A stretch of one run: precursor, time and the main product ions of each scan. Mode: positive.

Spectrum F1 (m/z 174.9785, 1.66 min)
89.9748 ... 13, 97.9929 ... 49, 106.9983 ... 100, 116.0043 ... 93, 116.9745 ... 10, 117.0004 ... 10, 117.9622 ... 11, 124.9704 ... 12, 127.0043 ... 12, 127.0806 ... 10, 130.0347 ... 10, 132.0037 ... 10, 132.9906 ... 11, 134.9842 ... 12, 137.0007 ... 32, 137.9966 ... 30, 139.9918 ... 13, 146.0067 ... 65, 147.0038 ... 21, 147.0567 ... 12, 148.0190 ... 10, 156.9614 ... 62, 158.0061 ... 11, 158.1071 ... 10, 158.9694 ... 15, 165.0308 ... 10, 168.9584 ... 15, 173.0854 ... 12

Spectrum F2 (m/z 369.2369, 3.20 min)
78.9236 ... 26, 97.0745 ... 27, 129.0447 ... 22, 157.1170 ... 27, 166.9696 ... 22, 177.0938 ... 22, 181.1068 ... 28, 208.1377 ... 22, 209.1120 ... 91, 220.9362 ... 25, 233.1263 ... 23, 234.1273 ... 30, 236.1356 ... 26, 247.1279 ... 25, 248.1302 ... 22, 249.2130 ... 22, 267.1230 ... 24, 277.1932 ... 23, 281.1351 ... 100, 286.1223 ... 23, 289.1876 ... 22, 292.0208 ... 25, 292.1977 ... 22, 294.9499 ... 30, 323.3887 ... 23, 330.8839 ... 22, 351.2057 ... 47, 367.2070 ... 39

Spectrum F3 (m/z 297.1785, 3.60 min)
106.0817 ... 58, 107.0824 ... 96, 117.0701 ... 64, 145.1108 ... 75, 187.0779 ... 100, 193.0240 ... 74, 209.0853 ... 72, 218.9706 ... 65, 219.0991 ... 88, 221.1201 ... 59, 229.0803 ... 65, 239.2137 ... 60, 240.9964 ... 81, 242.1008 ... 64, 242.9501 ... 78, 247.9707 ... 64, 249.1487 ... 68, 257.9857 ... 68, 263.1662 ... 68, 263.1888 ... 95, 274.0581 ... 59, 277.0549 ... 64, 277.2127 ... 77, 279.2086 ... 65, 279.2315 ... 86, 290.0383 ... 60, 295.1076 ... 65, 295.2786 ... 65

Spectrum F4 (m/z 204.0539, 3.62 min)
105.0341 ... 27, 121.0691 ... 15, 135.0567 ... 13, 136.0777 ... 15, 137.0406 ... 13, 137.1039 ... 13, 139.0283 ... 13, 143.9313 ... 13, 148.0775 ... 13, 157.1025 ... 14, 159.0545 ... 14, 160.0324 ... 13, 162.9725 ... 100, 164.0895 ... 15, 164.9444 ... 14, 170.0135 ... 13, 171.0793 ... 14, 173.0954 ... 13, 174.0784 ... 14, 175.0452 ... 29, 175.0899 ... 23, 180.9871 ... 28, 181.0951 ... 13, 182.1089 ... 27, 184.9715 ... 20, 186.0349 ... 20, 190.0711 ... 15, 202.1233 ... 16

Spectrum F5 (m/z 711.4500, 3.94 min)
151.0345 ... 6, 160.0168 ... 5, 177.0977 ... 6, 205.1192 ... 6, 207.0977 ... 20, 215.0644 ... 5, 221.1076 ... 6, 273.1027 ... 5, 279.1218 ... 6, 281.1158 ... 5, 293.1407 ... 7, 315.2260 ... 7, 333.1995 ... 9, 339.1718 ... 5, 341.1174 ... 7, 363.2047 ... 5, 367.2064 ... 100, 367.7658 ... 5, 368.0879 ... 5, 368.2140 ... 24, 391.1089 ... 6, 401.4502 ... 5, 411.0988 ... 7, 429.2331 ... 6, 437.1964 ... 9, 565.2774 ... 6, 611.9535 ... 6, 648.8917 ... 5

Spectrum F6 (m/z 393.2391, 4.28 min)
133.0717 ... 9, 149.0598 ... 12, 151.0366 ... 28, 175.0731 ... 16, 181.0913 ... 10, 191.0654 ... 14, 191.0999 ... 12, 192.1095 ... 10, 193.0833 ... 87, 203.1017 ... 12, 206.0911 ... 10, 210.9369 ... 10, 229.1202 ... 10, 229.1503 ... 18, 231.0974 ... 16, 247.1297 ... 50, 248.1380 ... 10, 285.1066 ... 12, 287.1603 ... 15, 291.1169 ... 15, 303.1203 ... 100, 304.1199 ... 19, 305.1357 ... 36, 306.1365 ... 10, 357.1997 ... 26, 359.2202 ... 21, 373.2026 ... 10, 391.2094 ... 23

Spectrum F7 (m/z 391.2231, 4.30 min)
67.0408 ... 11, 151.0350 ... 27, 175.0736 ... 15, 179.0687 ... 11, 190.0967 ... 17, 191.0650 ... 15, 192.0724 ... 15, 193.0833 ... 23, 199.0718 ... 16, 203.1043 ... 11, 206.0795 ... 14, 210.1442 ... 12, 231.0993 ... 17, 247.1277 ... 45, 248.1321 ... 16, 264.1301 ... 25, 285.1098 ... 26, 286.2333 ... 11, 287.1668 ... 22, 303.1189 ... 100, 304.1248 ... 34, 305.1313 ... 34, 311.9235 ... 12, 330.8983 ... 17, 348.1833 ... 12, 357.2009 ... 36, 358.2038 ... 12, 359.2143 ... 20

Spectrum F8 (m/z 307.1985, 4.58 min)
45.0409 ... 2, 147.0764 ... 5, 147.1173 ... 2, 176.1511 ... 2, 178.0965 ... 3, 181.0277 ... 2, 192.1172 ... 3, 195.0942 ... 8, 196.1016 ... 3, 205.1226 ... 2, 206.1282 ... 5, 207.0985 ... 100, 208.1015 ... 6, 209.1104 ... 4, 210.1082 ... 3, 219.1343 ... 3, 221.1205 ... 3, 232.1743 ... 2, 247.1310 ... 36, 248.1332 ... 4, 249.1844 ... 3, 266.2170 ... 4, 267.1853 ... 3, 289.1807 ... 3, 290.1870 ... 3, 305.1482 ... 6, 305.2041 ... 2, 305.2373 ... 6

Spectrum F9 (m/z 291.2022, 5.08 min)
117.0681 ... 69, 131.0995 ... 68, 134.0974 ... 77, 135.0279 ... 79, 135.0464 ... 68, 135.1181 ... 100, 153.0894 ... 89, 154.9494 ... 73, 170.0058 ... 76, 170.9335 ... 85, 177.9630 ... 69, 204.9331 ... 73, 210.1085 ... 79, 212.0808 ... 71, 214.9251 ... 68, 218.1998 ... 71, 224.9012 ... 73, 233.0906 ... 73, 248.9656 ... 76, 249.1487 ... 97, 250.1542 ... 77, 252.0403 ... 77, 263.2150 ... 73, 270.9632 ... 69, 271.0288 ... 73, 273.2188 ... 69, 275.1154 ... 71, 279.1796 ... 69

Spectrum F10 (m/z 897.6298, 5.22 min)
211.0626 ... 49, 212.0651 ... 18, 229.0745 ... 50, 230.0777 ... 8, 239.0928 ... 6, 243.0910 ... 6, 247.0843 ... 18, 257.1052 ... 13, 295.1486 ... 8, 307.1566 ... 64, 308.1593 ... 25, 309.1665 ... 6, 313.1725 ... 11, 323.1517 ... 8, 325.1653 ... 75, 326.1704 ... 16, 331.1817 ... 13, 343.1760 ... 31, 383.1743 ... 27, 384.1682 ... 6, 479.2662 ... 25, 480.2723 ... 10, 575.3533 ... 8, 611.3813 ... 100, 611.4613 ... 6, 612.3840 ... 31, 613.3896 ... 21, 617.3979 ... 7

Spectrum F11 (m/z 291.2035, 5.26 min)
44.9674 ... 36, 110.9540 ... 36, 111.0819 ... 34, 123.0785 ... 35, 142.0746 ... 39, 150.1335 ... 39, 155.0236 ... 52, 155.1128 ... 44, 156.1107 ... 39, 157.1064 ... 40, 160.1317 ... 66, 160.1507 ... 39, 163.0554 ... 34, 165.0209 ... 37, 167.0625 ... 46, 187.1052 ... 45, 195.1953 ... 35, 196.9568 ... 35, 197.1216 ... 35, 197.9525 ... 48, 211.0625 ... 100, 227.1667 ... 36, 228.7409 ... 38, 229.0761 ... 42, 247.0881 ... 39, 273.2141 ... 36, 275.1928 ... 43, 285.1405 ... 35

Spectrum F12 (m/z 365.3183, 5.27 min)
96.9982 ... 21, 111.1176 ... 76, 119.0820 ... 21, 137.1313 ... 33, 149.0356 ... 20, 153.1335 ... 28, 155.1079 ... 25, 157.1348 ... 22, 193.1954 ... 21, 195.0960 ... 34, 207.2039 ... 29, 211.0593 ... 89, 217.1925 ... 30, 229.0730 ... 35, 231.2130 ... 24, 235.2055 ... 36, 236.2086 ... 39, 246.1967 ... 23, 247.0824 ... 29, 251.2001 ... 21, 289.1847 ... 21, 307.1606 ... 34, 309.2057 ... 23, 333.1585 ... 33, 333.2324 ... 30, 347.2923 ... 86, 348.2940 ... 22, 349.3070 ... 100

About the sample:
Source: Cyanobacteria
Instrument: maXis
Preparation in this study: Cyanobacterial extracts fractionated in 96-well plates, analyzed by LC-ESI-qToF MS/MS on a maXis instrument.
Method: LC-ESI-qToF MS/MS, maXis
Title: Cyanobacteria
